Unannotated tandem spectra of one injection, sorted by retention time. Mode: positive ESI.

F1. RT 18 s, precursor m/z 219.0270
```text
	peak 85.0297 / 1000
	peak 87.0313 / 60
	peak 90.0557 / 58
	peak 119.0265 / 40
	peak 133.9134 / 81
	peak 135.0068 / 43
	peak 144.0033 / 45
	peak 144.1018 / 255
	peak 145.1079 / 72
	peak 147.0670 / 42
	peak 154.0985 / 63
	peak 155.0677 / 48
	peak 158.0900 / 49
	peak 159.0287 / 481
	peak 159.0639 / 93
	peak 165.0111 / 46
	peak 177.0635 / 40
	peak 191.0225 / 39
	peak 203.0527 / 250
	peak 209.0395 / 43
	peak 217.0712 / 73
	peak 219.0265 / 757
```

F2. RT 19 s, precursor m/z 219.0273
```text
	peak 82.9444 / 28
	peak 84.8910 / 28
	peak 84.9114 / 34
	peak 85.0298 / 1000
	peak 100.1191 / 73
	peak 101.0035 / 48
	peak 112.0764 / 43
	peak 116.0693 / 27
	peak 128.0722 / 46
	peak 144.1035 / 121
	peak 156.1427 / 42
	peak 159.0279 / 128
	peak 159.0663 / 317
	peak 160.0039 / 59
	peak 162.0503 / 29
	peak 162.1084 / 38
	peak 175.0075 / 63
	peak 184.9825 / 111
	peak 202.0780 / 46
	peak 203.0384 / 74
	peak 206.0560 / 39
	peak 217.0625 / 73
```

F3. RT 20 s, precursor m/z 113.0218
```text
	peak 86.0711 / 50
	peak 95.0236 / 83
	peak 113.0220 / 1000
```

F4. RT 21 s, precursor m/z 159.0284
```text
	peak 83.0513 / 58
	peak 101.0610 / 140
	peak 103.0581 / 30
	peak 113.0733 / 33
	peak 115.1261 / 33
	peak 118.9669 / 30
	peak 130.0861 / 25
	peak 132.0230 / 31
	peak 141.0932 / 33
	peak 147.1352 / 25
	peak 159.0292 / 1000
```

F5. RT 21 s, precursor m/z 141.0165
```text
	peak 81.0476 / 23
	peak 95.0591 / 49
	peak 96.0794 / 40
	peak 113.1124 / 25
	peak 115.0917 / 32
	peak 123.0553 / 105
	peak 141.0165 / 1000
```

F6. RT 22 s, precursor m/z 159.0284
```text
	peak 83.0517 / 34
	peak 89.1058 / 19
	peak 101.0082 / 25
	peak 101.0590 / 180
	peak 102.0896 / 15
	peak 112.0152 / 23
	peak 112.1087 / 22
	peak 113.0707 / 19
	peak 116.0773 / 25
	peak 131.0180 / 16
	peak 131.9762 / 27
	peak 140.0572 / 17
	peak 146.0500 / 22
	peak 156.1049 / 16
	peak 159.0287 / 1000
```

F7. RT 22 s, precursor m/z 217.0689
```text
	peak 85.0296 / 135
	peak 85.0648 / 22
	peak 98.9897 / 15
	peak 101.0259 / 57
	peak 112.0716 / 13
	peak 119.0276 / 12
	peak 126.0592 / 20
	peak 127.0371 / 77
	peak 143.0322 / 14
	peak 159.0277 / 35
	peak 159.0641 / 78
	peak 169.8370 / 17
	peak 170.9115 / 18
	peak 173.0949 / 13
	peak 174.9976 / 19
	peak 180.9085 / 14
	peak 193.0020 / 14
	peak 201.0862 / 13
	peak 211.0136 / 22
	peak 217.0681 / 1000
```

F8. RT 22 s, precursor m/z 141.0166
```text
	peak 75.1000 / 19
	peak 81.0455 / 29
	peak 82.9393 / 21
	peak 94.0479 / 16
	peak 96.0769 / 27
	peak 115.0928 / 21
	peak 123.0515 / 37
	peak 124.9247 / 24
	peak 141.0168 / 1000
```

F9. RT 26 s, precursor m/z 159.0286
```text
	peak 81.0728 / 53
	peak 85.0678 / 24
	peak 88.0299 / 30
	peak 89.1079 / 21
	peak 101.0609 / 71
	peak 102.0920 / 24
	peak 112.0757 / 19
	peak 112.1141 / 45
	peak 113.0730 / 36
	peak 113.9657 / 23
	peak 117.9480 / 24
	peak 123.1203 / 26
	peak 140.1044 / 35
	peak 140.1435 / 24
	peak 141.9578 / 21
	peak 159.0289 / 1000
```

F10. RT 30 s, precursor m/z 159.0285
```text
	peak 85.0255 / 20
	peak 99.0800 / 19
	peak 112.9573 / 16
	peak 123.1145 / 38
	peak 131.9762 / 21
	peak 141.0819 / 14
	peak 159.0290 / 1000
```

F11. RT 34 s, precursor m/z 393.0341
```text
	peak 113.0336 / 91
	peak 132.1030 / 210
	peak 138.9719 / 90
	peak 142.9466 / 112
	peak 156.9815 / 712
	peak 172.9553 / 151
	peak 174.9910 / 596
	peak 176.9932 / 79
	peak 193.0027 / 623
	peak 214.9696 / 106
	peak 215.0199 / 284
	peak 232.9750 / 114
	peak 233.9825 / 67
	peak 260.9697 / 66
	peak 267.0670 / 100
	peak 275.0087 / 1000
	peak 276.0102 / 82
	peak 277.0031 / 144
	peak 293.0183 / 611
	peak 295.0133 / 67
	peak 309.0055 / 75
	peak 334.0480 / 72
```

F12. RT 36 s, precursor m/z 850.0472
```text
	peak 136.9562 / 46
	peak 137.0462 / 120
	peak 177.9846 / 57
	peak 182.0820 / 200
	peak 204.0707 / 78
	peak 227.9261 / 53
	peak 246.9213 / 68
	peak 291.0701 / 95
	peak 297.9334 / 57
	peak 299.9224 / 80
	peak 335.1569 / 50
	peak 430.9451 / 46
	peak 431.9517 / 57
	peak 504.9960 / 47
	peak 561.9692 / 47
	peak 568.0963 / 43
	peak 655.9856 / 41
	peak 766.4574 / 78
	peak 808.0023 / 1000
	peak 808.9973 / 199
	peak 810.0098 / 43
	peak 850.0488 / 129
```

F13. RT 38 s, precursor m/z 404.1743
```text
	peak 127.0340 / 111
	peak 137.0428 / 178
	peak 138.0459 / 108
	peak 142.9516 / 173
	peak 154.0816 / 92
	peak 158.0634 / 66
	peak 171.0843 / 66
	peak 172.0955 / 182
	peak 175.0455 / 120
	peak 175.0890 / 235
	peak 177.1010 / 72
	peak 184.9679 / 65
	peak 190.0309 / 126
	peak 215.0276 / 74
	peak 284.0849 / 139
	peak 301.1117 / 101
	peak 318.1040 / 84
	peak 360.1853 / 1000
	peak 361.1894 / 193
	peak 362.1791 / 71
	peak 402.1248 / 113
	peak 404.1778 / 851
```

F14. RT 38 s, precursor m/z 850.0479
```text
	peak 132.1005 / 58
	peak 148.0057 / 73
	peak 164.9244 / 47
	peak 167.9375 / 63
	peak 182.9670 / 61
	peak 228.9141 / 63
	peak 245.9474 / 55
	peak 246.9197 / 54
	peak 267.0643 / 91
	peak 268.0567 / 53
	peak 269.0929 / 61
	peak 317.9371 / 71
	peak 319.9352 / 94
	peak 328.9643 / 48
	peak 359.9451 / 60
	peak 365.0660 / 56
	peak 471.9653 / 62
	peak 563.9798 / 59
	peak 675.9709 / 57
	peak 808.0065 / 1000
	peak 808.9997 / 197
	peak 850.0575 / 160
```

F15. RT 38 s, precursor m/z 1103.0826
```text
	peak 136.0749 / 33
	peak 137.0440 / 33
	peak 165.0569 / 79
	peak 166.0251 / 28
	peak 175.9876 / 28
	peak 182.0820 / 215
	peak 183.0840 / 52
	peak 247.9341 / 40
	peak 291.0693 / 68
	peak 292.0562 / 30
	peak 321.9180 / 27
	peak 342.9173 / 27
	peak 433.9441 / 46
	peak 651.0126 / 28
	peak 677.9856 / 32
	peak 756.5941 / 27
	peak 789.9234 / 29
	peak 789.9764 / 48
	peak 901.7021 / 30
	peak 922.0129 / 1000
	peak 923.0090 / 258
	peak 1045.9860 / 28
```

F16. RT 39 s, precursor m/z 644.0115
```text
	peak 113.0323 / 119
	peak 119.0906 / 129
	peak 130.0878 / 149
	peak 203.0529 / 220
	peak 216.9853 / 129
	peak 229.0104 / 122
	peak 252.9804 / 142
	peak 262.0927 / 115
	peak 270.9364 / 119
	peak 291.0678 / 153
	peak 307.0761 / 142
	peak 316.9930 / 115
	peak 324.9961 / 112
	peak 334.0329 / 119
	peak 364.0538 / 136
	peak 394.9185 / 122
	peak 413.9193 / 119
	peak 432.8006 / 146
	peak 546.0582 / 217
	peak 563.9419 / 115
	peak 570.0635 / 136
	peak 644.0141 / 1000
```

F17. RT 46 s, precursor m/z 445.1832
```text
	peak 105.0819 / 38
	peak 110.0348 / 45
	peak 132.1028 / 88
	peak 136.0399 / 42
	peak 137.0473 / 1000
	peak 138.0451 / 53
	peak 160.0756 / 376
	peak 161.0791 / 146
	peak 167.1497 / 45
	peak 175.0465 / 48
	peak 177.1033 / 243
	peak 178.1082 / 37
	peak 238.8098 / 36
	peak 263.0111 / 39
	peak 269.0873 / 185
	peak 305.9492 / 36
	peak 307.0773 / 92
	peak 326.0583 / 44
	peak 333.8931 / 38
	peak 334.0219 / 39
	peak 353.0388 / 42
	peak 396.9631 / 39
```

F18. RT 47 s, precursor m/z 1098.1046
```text
	peak 160.0762 / 1000
	peak 161.0786 / 102
	peak 177.1030 / 515
	peak 178.1057 / 63
	peak 922.0057 / 22
```

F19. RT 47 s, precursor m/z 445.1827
```text
	peak 117.0628 / 51
	peak 132.0830 / 68
	peak 136.9309 / 37
	peak 137.0468 / 1000
	peak 138.0517 / 88
	peak 160.0755 / 681
	peak 161.0772 / 102
	peak 177.1022 / 180
	peak 178.1099 / 40
	peak 193.0032 / 102
	peak 216.0531 / 34
	peak 221.0062 / 34
	peak 250.8828 / 42
	peak 253.0049 / 51
	peak 262.9590 / 48
	peak 269.0884 / 198
	peak 270.0945 / 34
	peak 279.0395 / 35
	peak 320.9958 / 52
	peak 342.9078 / 35
	peak 368.9110 / 54
	peak 445.1805 / 34
```

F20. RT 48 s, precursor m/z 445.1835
```text
	peak 113.0349 / 29
	peak 115.0543 / 29
	peak 117.0919 / 23
	peak 119.0357 / 24
	peak 132.0422 / 26
	peak 137.0466 / 1000
	peak 138.0503 / 70
	peak 142.0657 / 27
	peak 160.0754 / 439
	peak 161.0851 / 32
	peak 172.9740 / 25
	peak 177.0998 / 81
	peak 178.1105 / 31
	peak 196.9620 / 27
	peak 215.0160 / 25
	peak 269.0883 / 184
	peak 270.0882 / 27
	peak 274.9957 / 23
	peak 344.9045 / 22
```

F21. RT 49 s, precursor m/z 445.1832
```text
	peak 87.0962 / 39
	peak 124.9890 / 44
	peak 137.0453 / 1000
	peak 138.0503 / 104
	peak 140.0694 / 36
	peak 154.9443 / 46
	peak 160.0755 / 456
	peak 161.0814 / 67
	peak 170.9945 / 33
	peak 177.0585 / 39
	peak 177.1023 / 236
	peak 203.0374 / 38
	peak 230.9834 / 38
	peak 238.9733 / 38
	peak 255.0758 / 37
	peak 258.8863 / 31
	peak 269.0887 / 226
	peak 270.0895 / 60
	peak 279.0056 / 31
	peak 283.0149 / 47
	peak 365.1674 / 36
	peak 411.3137 / 35
```

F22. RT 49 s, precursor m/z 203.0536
```text
	peak 87.0455 / 89
	peak 89.0592 / 78
	peak 113.0143 / 109
	peak 116.9798 / 92
	peak 127.0354 / 149
	peak 143.0209 / 115
	peak 147.0605 / 103
	peak 151.0194 / 227
	peak 157.0763 / 112
	peak 158.0610 / 296
	peak 158.9760 / 72
	peak 159.9653 / 181
	peak 160.0404 / 72
	peak 167.1107 / 112
	peak 169.0835 / 89
	peak 174.0590 / 138
	peak 176.0748 / 92
	peak 186.9653 / 101
	peak 194.0781 / 273
	peak 195.0169 / 112
	peak 195.0739 / 83
	peak 203.0524 / 1000
```

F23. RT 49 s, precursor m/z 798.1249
```text
	peak 115.0581 / 33
	peak 132.0826 / 38
	peak 133.0724 / 32
	peak 137.0467 / 70
	peak 148.0766 / 34
	peak 159.0276 / 28
	peak 160.0769 / 1000
	peak 161.0788 / 71
	peak 165.9257 / 28
	peak 177.1033 / 576
	peak 178.0994 / 32
	peak 212.9191 / 44
	peak 288.8303 / 29
	peak 291.9316 / 33
	peak 475.9974 / 31
	peak 477.9788 / 27
	peak 554.5176 / 26
	peak 622.0305 / 111
	peak 623.0278 / 31
	peak 644.0334 / 32
	peak 691.8987 / 31
	peak 768.0099 / 32
```

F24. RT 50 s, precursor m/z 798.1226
```text
	peak 137.0451 / 41
	peak 159.0284 / 29
	peak 160.0767 / 1000
	peak 161.0825 / 132
	peak 177.1033 / 591
	peak 178.1079 / 73
	peak 256.0669 / 28
	peak 272.8562 / 35
	peak 288.9424 / 31
	peak 290.9821 / 36
	peak 291.0677 / 98
	peak 296.8708 / 32
	peak 413.9743 / 32
	peak 446.8542 / 29
	peak 456.9498 / 31
	peak 478.8261 / 34
	peak 500.0034 / 32
	peak 506.7372 / 30
	peak 524.8932 / 31
	peak 530.9902 / 37
	peak 564.7662 / 29
	peak 622.0323 / 162
```

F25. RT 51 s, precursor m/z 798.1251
```text
	peak 117.0574 / 44
	peak 137.0489 / 42
	peak 142.0666 / 31
	peak 143.0408 / 35
	peak 159.0260 / 25
	peak 160.0762 / 1000
	peak 161.0797 / 165
	peak 177.1021 / 388
	peak 178.1039 / 55
	peak 291.0758 / 28
	peak 394.9940 / 34
	peak 406.8400 / 26
	peak 497.8629 / 21
	peak 540.0152 / 59
	peak 590.9402 / 22
	peak 620.8586 / 23
	peak 622.0309 / 59
	peak 623.0312 / 24
	peak 640.0295 / 23
	peak 673.8754 / 32
```

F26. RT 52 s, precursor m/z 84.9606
```text
	peak 84.9604 / 1000
	peak 85.0322 / 194
```

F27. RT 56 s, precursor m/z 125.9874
```text
	peak 78.9975 / 141
	peak 84.9612 / 1000
	peak 106.9941 / 60
	peak 109.0319 / 90
	peak 120.9818 / 56
```

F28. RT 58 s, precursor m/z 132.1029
```text
	peak 84.9611 / 148
	peak 86.0979 / 1000
	peak 90.0591 / 21
	peak 102.9720 / 25
	peak 132.1035 / 529
```

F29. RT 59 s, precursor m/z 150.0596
```text
	peak 84.9599 / 1000
	peak 85.0124 / 67
	peak 92.0159 / 85
	peak 98.9560 / 97
	peak 102.9461 / 121
	peak 102.9718 / 385
	peak 103.0385 / 61
	peak 104.0570 / 91
	peak 105.0327 / 94
	peak 105.0648 / 124
	peak 106.1005 / 52
	peak 106.1458 / 64
	peak 121.9663 / 109
	peak 122.0177 / 100
	peak 128.0264 / 260
	peak 132.0022 / 206
	peak 132.0530 / 146
	peak 133.0480 / 48
	peak 135.0329 / 115
	peak 136.0388 / 106
	peak 140.0148 / 121
	peak 146.9993 / 85
```

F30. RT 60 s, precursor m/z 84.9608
```text
	peak 84.9597 / 1000
	peak 85.0267 / 38
```

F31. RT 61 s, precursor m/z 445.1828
```text
	peak 117.0589 / 22
	peak 137.0467 / 1000
	peak 138.0493 / 81
	peak 160.0768 / 540
	peak 161.0773 / 64
	peak 177.1026 / 148
	peak 178.1055 / 51
	peak 193.0057 / 23
	peak 269.0892 / 146
	peak 270.0934 / 48
```

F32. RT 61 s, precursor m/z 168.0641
```text
	peak 84.9604 / 611
	peak 85.9455 / 139
	peak 98.9857 / 163
	peak 102.9359 / 123
	peak 104.9498 / 230
	peak 123.0807 / 75
	peak 130.9650 / 127
	peak 131.9614 / 230
	peak 133.0122 / 147
	peak 139.0397 / 103
	peak 139.9635 / 127
	peak 144.0075 / 182
	peak 148.9727 / 278
	peak 150.0526 / 75
	peak 150.9685 / 115
	peak 168.0618 / 1000
```

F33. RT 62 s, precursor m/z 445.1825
```text
	peak 132.0815 / 40
	peak 137.0468 / 1000
	peak 138.0489 / 94
	peak 160.0762 / 497
	peak 161.0803 / 97
	peak 177.1027 / 147
	peak 178.1057 / 24
	peak 269.0905 / 136
```

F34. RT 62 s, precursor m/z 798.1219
```text
	peak 115.0533 / 22
	peak 132.0812 / 22
	peak 137.0470 / 58
	peak 160.0768 / 1000
	peak 161.0802 / 120
	peak 177.1030 / 461
	peak 178.1047 / 74
	peak 622.0286 / 157
	peak 623.0444 / 21
```

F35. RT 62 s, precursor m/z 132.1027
```text
	peak 84.9613 / 132
	peak 86.0978 / 1000
	peak 87.1007 / 51
	peak 91.0581 / 28
	peak 92.0141 / 29
	peak 102.9559 / 21
	peak 103.0787 / 40
	peak 104.0028 / 33
	peak 115.0392 / 30
	peak 115.0550 / 30
	peak 130.0651 / 23
	peak 132.1041 / 197
```

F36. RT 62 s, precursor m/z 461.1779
```text
	peak 115.0339 / 89
	peak 118.0662 / 114
	peak 137.0445 / 244
	peak 152.0541 / 316
	peak 153.0427 / 713
	peak 154.0378 / 94
	peak 160.0761 / 1000
	peak 161.0743 / 133
	peak 162.0862 / 81
	peak 169.0304 / 91
	peak 174.0582 / 81
	peak 177.1069 / 370
	peak 196.9547 / 163
	peak 212.0022 / 91
	peak 284.1028 / 106
	peak 285.0503 / 106
	peak 285.0804 / 141
	peak 288.0094 / 86
	peak 315.1104 / 89
	peak 335.0117 / 86
	peak 354.9418 / 104
	peak 388.0678 / 104
```

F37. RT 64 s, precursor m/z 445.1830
```text
	peak 115.0535 / 22
	peak 119.0364 / 20
	peak 137.0467 / 1000
	peak 138.0493 / 44
	peak 160.0765 / 440
	peak 161.0786 / 75
	peak 177.1042 / 194
	peak 178.1072 / 21
	peak 269.0877 / 148
```

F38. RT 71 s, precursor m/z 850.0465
```text
	peak 153.9939 / 40
	peak 173.9894 / 41
	peak 182.9663 / 38
	peak 236.9556 / 53
	peak 245.9373 / 47
	peak 247.9339 / 36
	peak 248.9132 / 77
	peak 296.0207 / 37
	peak 319.9317 / 66
	peak 320.9467 / 38
	peak 337.9445 / 53
	peak 348.9807 / 54
	peak 431.9403 / 76
	peak 452.9617 / 38
	peak 457.0370 / 50
	peak 518.0100 / 44
	peak 523.9493 / 40
	peak 584.9434 / 36
	peak 675.9824 / 80
	peak 808.0034 / 1000
	peak 809.0082 / 107
	peak 850.0490 / 214
```

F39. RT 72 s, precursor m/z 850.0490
```text
	peak 153.0396 / 73
	peak 166.0846 / 53
	peak 173.9935 / 39
	peak 183.9513 / 59
	peak 212.9162 / 89
	peak 227.9292 / 63
	peak 228.9109 / 40
	peak 245.9378 / 42
	peak 246.9203 / 50
	peak 247.9345 / 41
	peak 299.9357 / 39
	peak 340.9280 / 74
	peak 359.9402 / 50
	peak 420.8091 / 45
	peak 488.6976 / 47
	peak 612.0475 / 37
	peak 675.9705 / 93
	peak 695.9951 / 37
	peak 808.0004 / 1000
	peak 809.0076 / 177
	peak 810.0111 / 56
	peak 850.0410 / 268
```

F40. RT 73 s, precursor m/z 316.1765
```text
	peak 80.9490 / 69
	peak 115.0524 / 78
	peak 120.0813 / 920
	peak 136.9338 / 130
	peak 137.0937 / 72
	peak 149.0605 / 126
	peak 160.0818 / 100
	peak 166.0880 / 1000
	peak 167.0931 / 182
	peak 191.1826 / 89
	peak 192.8944 / 78
	peak 196.9538 / 158
	peak 197.0674 / 108
	peak 197.0950 / 115
	peak 207.9368 / 87
	peak 228.0075 / 82
	peak 235.0094 / 67
	peak 244.9755 / 189
	peak 257.1013 / 135
	peak 262.9895 / 130
	peak 272.0843 / 76
	peak 283.0154 / 74
```

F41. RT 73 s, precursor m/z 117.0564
```text
	peak 90.9505 / 490
	peak 91.0532 / 1000
	peak 95.0489 / 592
	peak 117.0592 / 449
```

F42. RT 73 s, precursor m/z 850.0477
```text
	peak 153.0456 / 90
	peak 160.0730 / 50
	peak 164.9548 / 59
	peak 166.0880 / 137
	peak 175.9883 / 57
	peak 188.0568 / 51
	peak 227.9308 / 90
	peak 245.9415 / 104
	peak 248.9168 / 79
	peak 286.0488 / 49
	peak 307.0667 / 47
	peak 319.9323 / 76
	peak 330.9708 / 49
	peak 383.8115 / 47
	peak 410.9704 / 47
	peak 431.9362 / 50
	peak 441.9943 / 55
	peak 660.4291 / 50
	peak 675.9911 / 81
	peak 808.0051 / 1000
	peak 808.9927 / 223
	peak 850.0485 / 192
```

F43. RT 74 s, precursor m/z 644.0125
```text
	peak 137.0489 / 145
	peak 149.0602 / 145
	peak 166.0893 / 195
	peak 188.0659 / 109
	peak 199.9960 / 86
	peak 264.0475 / 92
	peak 273.9608 / 112
	peak 302.0128 / 106
	peak 302.7961 / 119
	peak 331.9958 / 102
	peak 383.9806 / 106
	peak 385.2272 / 129
	peak 387.8496 / 125
	peak 414.9987 / 106
	peak 443.9074 / 106
	peak 467.3367 / 89
	peak 481.0862 / 96
	peak 528.7392 / 106
	peak 547.1758 / 109
	peak 569.9972 / 99
	peak 592.0017 / 89
	peak 644.0126 / 1000
```

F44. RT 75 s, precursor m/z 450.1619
```text
	peak 120.0811 / 108
	peak 121.0848 / 86
	peak 133.0505 / 175
	peak 135.0329 / 104
	peak 136.0150 / 121
	peak 137.0522 / 61
	peak 153.0430 / 1000
	peak 154.0454 / 80
	peak 166.0910 / 141
	peak 189.0667 / 56
	peak 195.8698 / 67
	peak 195.9828 / 65
	peak 219.0821 / 58
	peak 241.0087 / 99
	peak 285.0819 / 430
	peak 285.9128 / 119
	peak 288.0808 / 61
	peak 305.0462 / 67
	peak 307.0898 / 56
	peak 324.8484 / 74
	peak 341.1836 / 54
	peak 393.2953 / 78
```

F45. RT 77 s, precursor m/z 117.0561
```text
	peak 97.9912 / 246
	peak 117.0574 / 1000
```

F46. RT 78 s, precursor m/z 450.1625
```text
	peak 120.0832 / 114
	peak 133.0572 / 52
	peak 149.0594 / 67
	peak 153.0397 / 1000
	peak 166.0885 / 142
	peak 175.0040 / 54
	peak 188.0668 / 116
	peak 192.9201 / 83
	peak 196.9595 / 45
	peak 213.0082 / 52
	peak 226.8714 / 59
	peak 227.9329 / 66
	peak 245.1106 / 50
	peak 264.8702 / 66
	peak 275.8003 / 45
	peak 285.0859 / 227
	peak 286.0872 / 168
	peak 286.2466 / 86
	peak 287.0854 / 76
	peak 340.9506 / 69
	peak 365.9731 / 90
	peak 393.3040 / 54
```

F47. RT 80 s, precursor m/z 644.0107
```text
	peak 166.0165 / 120
	peak 166.0845 / 96
	peak 188.0051 / 120
	peak 287.8894 / 111
	peak 338.9216 / 127
	peak 348.9170 / 154
	peak 351.9941 / 105
	peak 364.9452 / 108
	peak 377.4496 / 108
	peak 377.8534 / 148
	peak 432.7677 / 127
	peak 477.4366 / 148
	peak 481.8870 / 99
	peak 487.0179 / 102
	peak 495.6832 / 130
	peak 500.8856 / 96
	peak 528.7764 / 89
	peak 545.0303 / 99
	peak 589.6275 / 96
	peak 593.3273 / 120
	peak 642.1564 / 117
	peak 644.0093 / 1000
```

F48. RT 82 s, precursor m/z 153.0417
```text
	peak 78.9981 / 85
	peak 84.0143 / 103
	peak 107.0888 / 95
	peak 110.0352 / 119
	peak 110.9762 / 50
	peak 116.9707 / 66
	peak 117.9335 / 106
	peak 118.9220 / 95
	peak 125.0018 / 74
	peak 127.9040 / 74
	peak 134.9861 / 90
	peak 135.0272 / 87
	peak 136.0135 / 281
	peak 148.0036 / 63
	peak 153.0419 / 1000
```

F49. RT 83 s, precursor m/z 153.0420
```text
	peak 88.9527 / 54
	peak 92.9474 / 44
	peak 95.0846 / 32
	peak 106.9919 / 75
	peak 107.0793 / 26
	peak 110.9780 / 69
	peak 116.9326 / 73
	peak 117.9370 / 50
	peak 118.9239 / 93
	peak 126.9950 / 60
	peak 128.0283 / 101
	peak 130.0188 / 62
	peak 134.9996 / 111
	peak 135.9525 / 60
	peak 136.0149 / 317
	peak 136.0404 / 54
	peak 136.9323 / 67
	peak 153.0431 / 1000
```

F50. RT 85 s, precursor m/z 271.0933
```text
	peak 85.0284 / 135
	peak 113.9635 / 148
	peak 117.0925 / 117
	peak 122.0276 / 103
	peak 127.0853 / 152
	peak 136.9293 / 266
	peak 137.0480 / 369
	peak 139.0499 / 1000
	peak 140.0537 / 224
	peak 168.0330 / 97
	peak 172.9560 / 103
	peak 181.0874 / 128
	peak 182.9931 / 107
	peak 190.9643 / 110
	peak 207.9182 / 128
	peak 223.0095 / 148
	peak 225.0457 / 97
	peak 226.9626 / 103
	peak 230.9640 / 176
	peak 235.2440 / 103
	peak 244.9762 / 200
	peak 271.0969 / 255
```

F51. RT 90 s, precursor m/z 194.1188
```text
	peak 84.9602 / 1000
	peak 102.9717 / 113
	peak 104.9999 / 127
	peak 118.9403 / 137
	peak 120.9822 / 134
	peak 128.9879 / 416
	peak 129.0210 / 141
	peak 130.9655 / 278
	peak 135.0483 / 268
	peak 138.0656 / 120
	peak 146.9943 / 271
	peak 149.0142 / 113
	peak 151.9478 / 258
	peak 153.0564 / 148
	peak 165.0122 / 168
	peak 165.9897 / 127
	peak 170.0201 / 158
	peak 174.9922 / 539
	peak 175.9933 / 158
	peak 178.9845 / 179
	peak 183.0173 / 382
	peak 194.1176 / 547
```

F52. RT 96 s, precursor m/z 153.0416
```text
	peak 80.9820 / 50
	peak 88.9522 / 28
	peak 88.9893 / 36
	peak 90.0646 / 61
	peak 93.0096 / 45
	peak 106.9945 / 95
	peak 110.0345 / 97
	peak 110.9771 / 117
	peak 134.9998 / 28
	peak 135.9315 / 21
	peak 136.0166 / 242
	peak 137.0132 / 72
	peak 153.0433 / 1000
```

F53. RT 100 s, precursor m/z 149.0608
```text
	peak 84.9602 / 1000
	peak 88.0144 / 30
	peak 89.9418 / 36
	peak 92.0483 / 43
	peak 102.9729 / 114
	peak 104.9992 / 28
	peak 112.9892 / 34
	peak 129.9419 / 40
	peak 130.0488 / 20
	peak 130.9758 / 30
	peak 131.9338 / 20
	peak 132.0215 / 30
	peak 132.9682 / 24
	peak 137.0316 / 42
	peak 149.0601 / 160
```

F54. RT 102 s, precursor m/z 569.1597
```text
	peak 153.0413 / 1000
	peak 154.0415 / 178
	peak 196.9339 / 146
	peak 229.0639 / 110
	peak 232.1039 / 178
	peak 252.8483 / 97
	peak 272.8530 / 94
	peak 273.0275 / 97
	peak 285.0787 / 311
	peak 287.0648 / 117
	peak 287.9027 / 94
	peak 288.9641 / 162
	peak 332.7921 / 97
	peak 341.8477 / 104
	peak 342.9753 / 117
	peak 398.0316 / 110
	peak 400.8819 / 104
	peak 404.9200 / 110
	peak 438.2385 / 155
	peak 476.0057 / 97
	peak 476.4686 / 97
	peak 531.2271 / 126
```

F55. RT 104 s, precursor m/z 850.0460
```text
	peak 141.0290 / 67
	peak 153.0439 / 95
	peak 164.9610 / 50
	peak 166.0168 / 49
	peak 175.0251 / 82
	peak 175.9899 / 58
	peak 232.9130 / 48
	peak 234.9601 / 51
	peak 246.9168 / 102
	peak 248.9105 / 48
	peak 285.0847 / 73
	peak 307.0592 / 59
	peak 368.9843 / 50
	peak 377.1683 / 49
	peak 452.9405 / 62
	peak 460.0165 / 55
	peak 666.3799 / 64
	peak 675.9866 / 122
	peak 693.9811 / 60
	peak 807.9998 / 1000
	peak 809.0052 / 285
	peak 850.0554 / 190
```

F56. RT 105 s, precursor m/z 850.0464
```text
	peak 175.9879 / 64
	peak 212.9138 / 67
	peak 227.9266 / 43
	peak 227.9596 / 36
	peak 228.9130 / 55
	peak 245.9379 / 36
	peak 307.0433 / 65
	peak 320.9204 / 59
	peak 348.9739 / 34
	peak 431.9444 / 40
	peak 543.9571 / 62
	peak 563.9694 / 58
	peak 675.9670 / 60
	peak 676.9443 / 36
	peak 692.9204 / 39
	peak 695.9758 / 46
	peak 734.6489 / 35
	peak 807.7373 / 40
	peak 808.0001 / 1000
	peak 808.1202 / 37
	peak 808.9945 / 144
	peak 850.0453 / 275
```

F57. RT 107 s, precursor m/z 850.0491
```text
	peak 203.9537 / 45
	peak 227.9320 / 57
	peak 237.9705 / 41
	peak 245.9364 / 47
	peak 248.9140 / 48
	peak 250.9126 / 52
	peak 251.9624 / 43
	peak 254.9713 / 59
	peak 297.9208 / 68
	peak 299.9228 / 66
	peak 307.0674 / 41
	peak 319.9320 / 42
	peak 320.9274 / 51
	peak 368.9713 / 43
	peak 515.9598 / 38
	peak 563.9677 / 54
	peak 564.9720 / 50
	peak 675.9713 / 50
	peak 744.9811 / 38
	peak 807.9995 / 1000
	peak 808.9890 / 106
	peak 850.0468 / 134
```

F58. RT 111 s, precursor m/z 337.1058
```text
	peak 84.0818 / 124
	peak 123.0825 / 102
	peak 126.0527 / 121
	peak 136.0622 / 76
	peak 141.9144 / 133
	peak 172.9477 / 105
	peak 210.9763 / 146
	peak 214.8216 / 102
	peak 229.0003 / 108
	peak 239.0430 / 95
	peak 254.9321 / 190
	peak 262.9514 / 105
	peak 281.9399 / 146
	peak 292.1136 / 102
	peak 292.9802 / 83
	peak 293.1794 / 117
	peak 299.3042 / 111
	peak 302.9706 / 83
	peak 308.8716 / 76
	peak 331.2310 / 102
	peak 335.2211 / 86
	peak 337.1030 / 1000
```

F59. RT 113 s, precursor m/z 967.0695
```text
	peak 227.9225 / 121
	peak 229.9431 / 101
	peak 321.9290 / 85
	peak 411.9352 / 88
	peak 433.9434 / 82
	peak 452.9257 / 72
	peak 453.9425 / 80
	peak 522.0254 / 75
	peak 554.3598 / 101
	peak 574.2730 / 119
	peak 582.8563 / 116
	peak 604.7874 / 90
	peak 611.8632 / 150
	peak 616.7646 / 77
	peak 677.9745 / 72
	peak 678.9703 / 106
	peak 692.8345 / 77
	peak 833.7635 / 90
	peak 878.0304 / 82
	peak 921.6131 / 90
	peak 922.0119 / 1000
	peak 922.9998 / 193
```

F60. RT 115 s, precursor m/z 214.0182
```text
	peak 76.0212 / 29
	peak 83.0896 / 96
	peak 116.0721 / 74
	peak 120.0144 / 82
	peak 133.0343 / 53
	peak 133.0580 / 111
	peak 134.0625 / 1000
	peak 135.0605 / 164
	peak 143.9989 / 88
	peak 146.0666 / 31
	peak 147.0267 / 84
	peak 148.0126 / 49
	peak 153.0398 / 51
	peak 166.9842 / 66
	peak 176.9764 / 61
	peak 177.0371 / 82
	peak 187.9145 / 74
	peak 190.0080 / 55
	peak 192.9890 / 55
	peak 192.9987 / 64
	peak 198.0824 / 92
```

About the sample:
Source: Mus musculus
Acquired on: maXis 4G
Material: peripheral blood plasma
Extract: methanol
Setting: specific-pathogen-free
Dose: undiluted
Project: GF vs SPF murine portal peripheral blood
